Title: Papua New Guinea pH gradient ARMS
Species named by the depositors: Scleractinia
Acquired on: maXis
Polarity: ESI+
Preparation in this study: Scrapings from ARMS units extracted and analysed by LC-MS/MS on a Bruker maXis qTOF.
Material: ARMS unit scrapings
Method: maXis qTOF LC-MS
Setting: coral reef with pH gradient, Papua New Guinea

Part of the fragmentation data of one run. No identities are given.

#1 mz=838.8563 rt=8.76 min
dominant, > 30 % | 226.9492; 362.9286; 430.9156; 498.8926
intermediate, 5–30 % | 158.9651; 197.0830; 200.9462; 281.1585; 353.2483; 363.1051; 363.9286; 409.2140; 409.3308; 411.1891; 431.9087; 435.8968; 440.8764; 454.1973; 462.8698; 469.2759; 477.2162; 490.9037; 499.9270; 507.8209; 533.3203; 569.8768; 625.0718; 657.5920; 660.7293; 708.2875; 762.8262; 770.8835; 772.4868; 810.4847; 835.6094; 836.8663

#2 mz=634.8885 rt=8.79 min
dominant, > 30 % | 226.9499; 362.9261; 430.9179
intermediate, 5–30 % | 98.1082; 156.0911; 158.9662; 217.1140; 226.9981; 227.9556; 253.1028; 275.1968; 294.9348; 295.0890; 310.2638; 339.0890; 339.1916; 340.2077; 349.2012; 353.2443; 363.9305; 365.6921; 389.1115; 393.1381; 398.2252; 420.8948; 431.9233; 432.9266; 498.9044; 533.3797; 566.9915; 570.7890; 592.3813; 595.3106; 617.5999; 633.3228; 633.3629

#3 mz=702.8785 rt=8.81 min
dominant, > 30 % | 226.9465; 430.9125
intermediate, 5–30 % | 158.9592; 200.9519; 226.9953; 280.1316; 285.1773; 291.0519; 294.9425; 311.1481; 318.1379; 326.1464; 333.2726; 340.1602; 362.8436; 362.9236; 363.9211; 387.9193; 390.1961; 395.2365; 425.2343; 430.2601; 432.2605; 438.8813; 502.3062; 568.2722; 570.8798; 624.8773; 658.3681; 663.3821; 663.4231; 676.4193; 699.5173; 700.3914; 700.4546; 701.3239

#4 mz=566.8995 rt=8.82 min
dominant, > 30 % | 226.9494
intermediate, 5–30 % | 105.0719; 107.0847; 109.0958; 123.1118; 130.9799; 158.9607; 159.9695; 162.0503; 173.1378; 184.0762; 194.1053; 196.1403; 221.1627; 225.1674; 226.8699; 227.9624; 228.1487; 261.1583; 264.1677; 273.2072; 294.9370; 296.8807; 297.2581; 299.1758; 307.2225; 310.3210; 312.2030; 358.2380; 413.3643; 429.2916; 439.3120; 466.2986; 519.5182; 551.5561; 565.3312

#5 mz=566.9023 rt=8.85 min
dominant, > 30 % | 158.9636; 226.9484
intermediate, 5–30 % | 109.0184; 155.0805; 157.1020; 159.9686; 161.0124; 172.1145; 181.1036; 201.1602; 207.1344; 207.1831; 239.1532; 247.1504; 253.1878; 262.9095; 282.2701; 289.1461; 289.1867; 336.2103; 341.3717; 347.2360; 367.2497; 390.1558; 393.1649; 395.2434; 414.2812; 429.2646; 452.1923; 497.2816; 521.5270; 532.3818; 532.8589; 550.5535; 563.7867; 565.3689

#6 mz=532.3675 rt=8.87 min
dominant, > 30 % | 175.1109; 200.9475; 220.9356; 226.9441; 243.9418; 291.1209; 291.1549; 328.1849; 331.1154; 393.2617; 415.1749; 428.2858; 430.9134; 459.2212; 463.1704; 471.8974; 489.2699; 490.8648; 502.8645; 529.3376; 530.2414; 530.3865; 530.4752; 530.5164
intermediate, 5–30 % | 213.0439; 264.9063; 265.1687; 327.2266; 350.2447; 363.9069; 432.9195; 494.2216; 530.3055

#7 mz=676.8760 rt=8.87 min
dominant, > 30 % | 200.9484; 336.9260
intermediate, 5–30 % | 106.9539; 158.9639; 201.9503; 217.1125; 222.9101; 226.9528; 252.0699; 266.1029; 268.9447; 273.0761; 311.9150; 337.9259; 338.9547; 342.2420; 349.2546; 381.2891; 401.2585; 401.9405; 402.0403; 404.9106; 407.3370; 438.1653; 469.3544; 511.3303; 512.4109; 514.8941; 535.2852; 566.3717; 588.1899; 605.3173; 635.3485; 674.5055; 674.5469; 674.6475

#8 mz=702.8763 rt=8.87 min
dominant, > 30 % | 226.9499
intermediate, 5–30 % | 134.0646; 158.9605; 191.0681; 217.0803; 227.9527; 289.1480; 291.2262; 294.9348; 295.9423; 296.1820; 321.9808; 349.2658; 358.3134; 359.1238; 362.9274; 363.9221; 369.8881; 378.1245; 394.2885; 411.2708; 414.3804; 416.8676; 430.9047; 431.2647; 432.3399; 447.7951; 497.3235; 497.9362; 498.3182; 556.4127; 567.3526; 631.8218; 633.0881; 699.2856; 699.6120

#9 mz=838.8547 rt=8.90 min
dominant, > 30 % | 226.9480; 362.9221; 430.9070; 498.8977
intermediate, 5–30 % | 107.9612; 158.9558; 175.1013; 200.9486; 294.9279; 295.9404; 314.1949; 337.2585; 341.2467; 363.9360; 365.9390; 409.1527; 424.8804; 431.9073; 472.9077; 481.0487; 487.2583; 499.3743; 500.9633; 512.5894; 563.1490; 566.8772; 568.8830; 634.8904; 700.1685; 702.8630; 703.8596; 708.8475; 744.8420; 754.7821; 770.0642; 835.6846

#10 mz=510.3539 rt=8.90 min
dominant, > 30 % | 510.3465
intermediate, 5–30 % | 120.9654; 201.9655; 207.1287; 226.9474; 239.9696; 258.2800; 260.8901; 313.1551; 315.1870; 330.8601; 344.2349; 350.2465; 357.1446; 368.2803; 373.2891; 381.3027; 470.3231; 474.4188; 476.2722; 505.5037; 507.8198; 508.5555; 508.5845
minor, ≤ 5 % | 376.8041; 449.7917; 469.7406; 480.2285

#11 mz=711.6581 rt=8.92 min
dominant, > 30 % | 367.3133; 368.3192
intermediate, 5–30 % | 216.9234; 226.9489; 245.0152; 260.9066; 268.9431; 272.9266; 306.9109; 310.9231; 322.8977; 336.9300; 337.9354; 338.1842; 365.2963; 366.2707; 367.2627; 372.9089; 378.9155; 379.9142; 382.1120; 397.2288; 406.2478; 415.1897; 427.1813; 434.9039; 448.9358; 476.2337; 567.8351; 599.4206; 600.4394; 638.4063; 642.4304; 650.8923; 709.4048; 709.4449

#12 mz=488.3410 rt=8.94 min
dominant, > 30 % | 129.9857; 158.9607; 200.9456; 216.9222; 218.9203; 226.9504; 245.9626; 282.9424; 313.1795; 329.2291; 330.7946; 336.9256; 357.3624; 379.2609; 388.8828; 401.3040; 404.9243; 407.2062; 409.3496; 420.1591; 422.3362; 429.2808; 445.2443; 446.2737; 448.3236; 449.3416; 465.7587; 485.3443; 486.3523

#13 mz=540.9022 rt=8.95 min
dominant, > 30 % | 200.9491
intermediate, 5–30 % | 158.9667; 168.0061; 192.9801; 199.9481; 220.9424; 238.9530; 265.9716; 310.9259; 310.9575; 336.9317; 352.1483; 353.1985; 378.9175; 404.3518; 425.3108; 436.1905; 495.3348; 497.1659; 510.3564; 510.3923; 537.6051; 537.6238; 537.6344; 538.6166; 539.2593
minor, ≤ 5 % | 201.0810; 201.8635; 371.2612

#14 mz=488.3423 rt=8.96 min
dominant, > 30 % | 107.9629; 134.9997; 158.9624; 200.9502; 216.9194; 226.9413; 230.9873; 243.9405; 248.9550; 286.9496; 291.2947; 313.0202; 326.8745; 336.9211; 366.9130; 372.2849; 392.2881; 400.2751; 403.2870; 404.9273; 421.3092; 439.2332; 455.2727; 481.6846; 485.2510; 485.3036; 485.3343; 485.3838; 486.3342; 486.5108

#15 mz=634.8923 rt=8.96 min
dominant, > 30 % | 226.9495
intermediate, 5–30 % | 141.0645; 142.9380; 158.9152; 158.9615; 182.0980; 227.9549; 228.8718; 228.9548; 261.1014; 271.1429; 294.9405; 295.0020; 307.1920; 313.0273; 326.2702; 329.2461; 330.2504; 337.2756; 340.3564; 345.2573; 358.0127; 362.9286; 377.9317; 378.9112; 434.3293; 498.3457; 499.1991; 499.3014; 520.1945; 550.3602; 598.9014; 617.1714; 619.4429; 631.3428; 633.3597

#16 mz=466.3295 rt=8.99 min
dominant, > 30 % | 158.9584; 329.2391; 330.2470; 429.2046
intermediate, 5–30 % | 225.0638; 254.2773; 265.9733; 279.1313; 279.1546; 281.1733; 292.1612; 301.1246; 327.3313; 330.9021; 341.1938; 342.1908; 377.2005; 386.2995; 395.2220; 397.2368; 407.2731; 419.2729; 420.2189; 420.3412; 428.9248; 439.4580; 440.4223; 450.4231; 463.3036; 464.3408

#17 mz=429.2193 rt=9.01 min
dominant, > 30 % | 204.9587; 317.0814
intermediate, 5–30 % | 119.9123; 120.9103; 123.1174; 151.0690; 158.9624; 159.1134; 160.9538; 189.1586; 190.0053; 206.9602; 225.0880; 226.8770; 226.9449; 233.0380; 247.0401; 258.0681; 281.1703; 312.3024; 313.1541; 318.0793; 319.0796; 320.0793; 329.2645; 343.1490; 389.2196; 427.1959; 427.2946
minor, ≤ 5 % | 226.9880; 231.9896; 234.0926; 245.8747; 319.7996; 330.1209; 427.3604

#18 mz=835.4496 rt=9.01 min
dominant, > 30 % | 429.2081
intermediate, 5–30 % | 430.2101; 431.2085
minor, ≤ 5 % | 317.0829

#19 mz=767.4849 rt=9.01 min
dominant, > 30 % | 101.0628; 103.0390; 134.9997; 158.9576; 173.0710; 174.9296; 184.0696; 226.9494; 294.9355; 329.2423; 356.9103; 362.9215; 363.1866; 364.2076; 378.9152; 381.1538; 399.1491; 421.3257; 429.2143; 430.2105; 450.4447; 451.3195; 465.1935; 483.3547; 489.2464; 519.3041; 530.8888; 624.9683; 751.1862; 764.4829; 765.3663; 765.4186; 765.4902
intermediate, 5–30 % | 191.1097; 362.7733; 697.4166

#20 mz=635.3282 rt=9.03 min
dominant, > 30 % | 158.9615; 226.9504
intermediate, 5–30 % | 159.1189; 200.9456; 226.9976; 258.1360; 294.9397; 295.1089; 315.1359; 320.2953; 323.1368; 326.2029; 329.2472; 330.2448; 336.9257; 338.0957; 348.1599; 353.9059; 362.9211; 385.3354; 391.2944; 395.3065; 404.8403; 420.9061; 429.2112; 431.1840; 431.9034; 466.2229; 514.7993; 589.4047; 596.3537; 632.5803; 633.1538; 633.2662; 633.3163; 633.4153

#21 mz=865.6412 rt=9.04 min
dominant, > 30 % | 90.9805; 158.9583; 200.9485; 227.9551; 265.9548; 273.2648; 322.9079; 327.1885; 362.9335; 380.9295; 397.2240; 419.8778; 429.2117; 430.2251; 430.9253; 431.1964; 433.1948; 438.8632; 493.2554; 530.3492; 541.8137; 564.1929; 566.8717; 579.4886; 599.4390; 619.3604; 651.9272; 731.5345; 734.5196; 749.8088; 783.5258; 795.5145; 837.2842; 844.9840; 862.4168; 863.5803

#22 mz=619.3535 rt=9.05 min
dominant, > 30 % | 293.1503; 294.1534; 327.1906; 349.1740; 350.1817
intermediate, 5–30 % | 116.0588; 133.1179; 143.0841; 147.0776; 154.0813; 158.9613; 172.8809; 196.1175; 202.0367; 220.1039; 226.9504; 242.9266; 281.2249; 294.7236; 328.2035; 330.9044; 336.9238; 347.2592; 350.1520; 352.8894; 355.2584; 376.3069; 429.2163; 466.2587; 471.2182; 485.3153; 488.8555; 508.3594; 585.3934; 615.3965; 617.5361

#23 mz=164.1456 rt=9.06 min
dominant, > 30 % | 134.0939; 135.1020
intermediate, 5–30 % | 107.0845; 108.0773; 120.0774; 124.0783; 126.9859; 133.0880; 136.1048; 137.1619; 147.0849; 148.1173; 149.1187; 162.1082; 164.1420
minor, ≤ 5 % | 103.0517

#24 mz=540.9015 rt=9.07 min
dominant, > 30 % | 200.9500
intermediate, 5–30 % | 129.9884; 134.9958; 139.1079; 158.9713; 174.9517; 183.9056; 210.9476; 215.0897; 226.9472; 237.1115; 269.9595; 283.2046; 284.3210; 294.3035; 301.9319; 320.8629; 335.8865; 336.1601; 336.9268; 338.2688; 355.2562; 410.4430; 425.2466; 429.2122; 473.3548; 496.3647; 499.3355; 512.7033; 520.5925; 521.5966; 537.5434; 538.3604; 538.5862; 538.6744; 539.3722

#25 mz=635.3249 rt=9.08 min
dominant, > 30 % | 226.9501
intermediate, 5–30 % | 135.1415; 142.0835; 158.9642; 200.9487; 227.9496; 235.1205; 250.2455; 262.2457; 264.2672; 268.2583; 278.2128; 294.9340; 309.1151; 326.1893; 335.1790; 355.2638; 366.0958; 383.3308; 462.8867; 499.3619; 499.8379; 543.3031; 589.4109; 615.4750; 633.1561; 633.2779; 635.3262
minor, ≤ 5 % | 294.2896; 317.2155; 359.2546; 420.1562; 430.9176; 450.9625; 572.8355; 633.4482

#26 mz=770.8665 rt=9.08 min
dominant, > 30 % | 226.9491; 362.9316; 430.9135
intermediate, 5–30 % | 124.9977; 153.1241; 158.9586; 173.0771; 184.0686; 200.9492; 225.0921; 235.1816; 265.9637; 294.9352; 308.1361; 333.2325; 333.2688; 334.2360; 336.9375; 346.2509; 347.2960; 349.1753; 409.3306; 413.2578; 431.3132; 431.9098; 485.1089; 490.3393; 566.2052; 566.9253; 609.4956; 612.4817; 653.3932; 710.7841; 767.4701; 768.4639; 768.5090

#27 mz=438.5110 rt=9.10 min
dominant, > 30 % | 150.9716; 179.0631; 183.0182; 186.2193; 214.2486; 216.9142; 233.9952; 242.2780; 270.3185; 271.3272; 278.1357; 337.1340; 365.1891; 371.1617; 371.2882; 421.2043; 436.5233
intermediate, 5–30 % | 237.1507

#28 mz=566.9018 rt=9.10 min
dominant, > 30 % | 158.9633; 226.9483
intermediate, 5–30 % | 90.9748; 119.0837; 121.0998; 131.0870; 133.1008; 135.1127; 135.1319; 145.1006; 147.1181; 157.0997; 159.1147; 169.0947; 179.1004; 182.0717; 197.1258; 211.1522; 216.9435; 221.1437; 225.1580; 235.1434; 242.9382; 245.1394; 253.1948; 265.1797; 307.1859; 324.2397; 333.2317; 338.2480; 339.2751; 377.3024; 386.2657; 418.3336; 458.3622; 498.9338

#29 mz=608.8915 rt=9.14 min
dominant, > 30 % | 161.1282; 175.1456; 200.9505; 307.2233; 517.4080
intermediate, 5–30 % | 105.0671; 107.0839; 111.1144; 123.1152; 135.1170; 147.1228; 185.1266; 187.1441; 195.1145; 202.1687; 209.1524; 211.1316; 215.1820; 226.9451; 227.1441; 242.9192; 243.1643; 257.1484; 271.2415; 272.2290; 326.2562; 329.1095; 336.9177; 356.2529; 374.2346; 395.2880; 397.1907; 404.9316; 427.3401; 460.3106; 582.8796

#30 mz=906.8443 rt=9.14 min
dominant, > 30 % | 362.9219; 430.9132; 498.8947; 566.8883
intermediate, 5–30 % | 90.9708; 158.9580; 200.9501; 226.9489; 242.9192; 294.9386; 336.9212; 356.2303; 404.9076; 419.1881; 430.9575; 431.9135; 432.9496; 463.2059; 465.3286; 499.8964; 523.8235; 566.9655; 569.8076; 597.4320; 608.2554; 608.8642; 634.8656; 636.8259; 674.8640; 676.1158; 680.1686; 702.8462; 702.8895; 773.2467; 832.5098; 884.0452

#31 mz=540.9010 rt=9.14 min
dominant, > 30 % | 200.9498
intermediate, 5–30 % | 158.9641; 163.1073; 168.1477; 201.9424; 217.1190; 226.9497; 255.2784; 268.9389; 316.9554; 331.1888; 382.4179; 399.4039; 405.2721; 424.0880; 429.1977; 477.2748; 521.5849; 533.3361; 537.6046; 537.6407; 538.3484; 538.4270; 538.5701; 538.6218; 539.3371

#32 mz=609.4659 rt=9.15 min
dominant, > 30 % | 200.9507; 307.2239
intermediate, 5–30 % | 146.1060; 147.0771; 158.9593; 171.0794; 173.1316; 182.1065; 185.1350; 187.1443; 191.1758; 195.1175; 197.1275; 199.1104; 204.1469; 204.1803; 213.1591; 215.0539; 217.1956; 221.1288; 225.1571; 226.9507; 251.1838; 267.2136; 269.2257; 270.9666; 283.2036; 294.1966; 312.1765; 331.2182; 336.9287; 356.2985; 359.2455; 443.2559; 591.4238; 607.3994

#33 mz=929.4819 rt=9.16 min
dominant, > 30 % | 793.4874; 794.4924
intermediate, 5–30 % | 226.9525; 227.9533; 243.9411; 250.2479; 316.1273; 320.1100; 320.8724; 402.9403; 404.9162; 425.2903; 486.9152; 501.9031; 514.8713; 522.6042; 524.8542; 585.8874; 590.5598; 596.8395; 617.1679; 624.9697; 634.8823; 651.1904; 656.3248; 702.8666; 770.8589; 771.8594; 788.6477; 795.4888; 795.6775; 796.5029; 796.9916; 816.4761; 915.1746; 927.5464

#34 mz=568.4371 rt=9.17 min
dominant, > 30 % | 158.9622; 226.9491
intermediate, 5–30 % | 93.0672; 112.0375; 119.0847; 135.1149; 143.0076; 144.0891; 145.1037; 149.0921; 157.0993; 161.1287; 163.1103; 173.1301; 175.1431; 187.1432; 207.1158; 209.1305; 211.1478; 212.1485; 213.1584; 217.1604; 227.9554; 238.1849; 239.1719; 246.1285; 251.1842; 263.1227; 309.2162; 332.2518; 336.2433; 347.2548; 362.9263; 461.3690; 476.3593; 477.3545

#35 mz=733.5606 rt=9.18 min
dominant, > 30 % | 226.9444; 393.2972; 394.3001
intermediate, 5–30 % | 107.9675; 158.9610; 184.0699; 239.9604; 289.9590; 294.9300; 326.8938; 327.8985; 336.9334; 352.9335; 355.1879; 362.9263; 363.1766; 389.8849; 397.2959; 397.8951; 409.2818; 420.8780; 430.9017; 430.9283; 479.2653; 488.8942; 500.4158; 523.3515; 579.9589; 615.2175; 634.8757; 635.8840; 667.5524; 673.4450; 723.4673; 731.4331; 731.6097

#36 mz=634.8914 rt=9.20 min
dominant, > 30 % | 226.9503
intermediate, 5–30 % | 158.9637; 207.0972; 227.9445; 252.1091; 261.1088; 262.2484; 287.1900; 294.9420; 326.8900; 326.9151; 329.1031; 353.3148; 362.9238; 367.2193; 380.1804; 393.2874; 413.2651; 415.2054; 430.9115; 449.2684; 488.3264; 497.2196; 500.2151; 501.8991; 524.2986; 566.8768; 584.4774; 599.9023; 632.5406
minor, ≤ 5 % | 227.0726; 228.2408; 498.3430; 569.4812; 631.4299; 632.4205

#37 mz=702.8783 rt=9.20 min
dominant, > 30 % | 226.9492; 362.9237
intermediate, 5–30 % | 158.9610; 270.0831; 283.1871; 294.9395; 307.9574; 309.9058; 335.1638; 336.9296; 360.2240; 363.2371; 363.9239; 365.2616; 388.2124; 393.2964; 394.3142; 421.0860; 421.9114; 430.9221; 431.0024; 435.2512; 438.3341; 438.4898; 439.5225; 489.9065; 495.1847; 612.8401; 650.4244; 673.3855; 682.5131; 699.4313
minor, ≤ 5 % | 393.2084; 399.3532; 411.2124; 473.8993

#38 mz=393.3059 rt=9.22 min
dominant, > 30 % | 149.0215
intermediate, 5–30 % | 145.0955; 150.0249; 151.0307; 153.0872; 169.0452; 187.1231; 207.0804; 266.1081; 281.1726; 391.2936
minor, ≤ 5 % | 150.8106; 318.0526

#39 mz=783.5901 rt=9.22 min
dominant, > 30 % | 393.2968; 394.3001; 413.2657
intermediate, 5–30 % | 414.2704
minor, ≤ 5 % | 301.1358; 395.3055; 411.1971; 415.2798; 514.8844; 781.4847

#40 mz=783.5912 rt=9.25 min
dominant, > 30 % | 393.2967; 413.2668
intermediate, 5–30 % | 226.9488; 378.9185; 394.3015; 414.2730; 429.9106
minor, ≤ 5 % | 150.1349; 185.0740; 229.7448; 242.9273; 259.0883; 277.0796; 310.9313; 333.9607; 334.1644; 336.9276; 379.9148; 392.3350; 392.4217; 393.2264; 395.3098; 409.2878; 413.3483; 415.2732; 415.8446; 430.9217; 445.9613; 447.9044; 498.8879; 507.2800; 510.8813; 698.5197; 723.9046; 781.5674; 783.5914
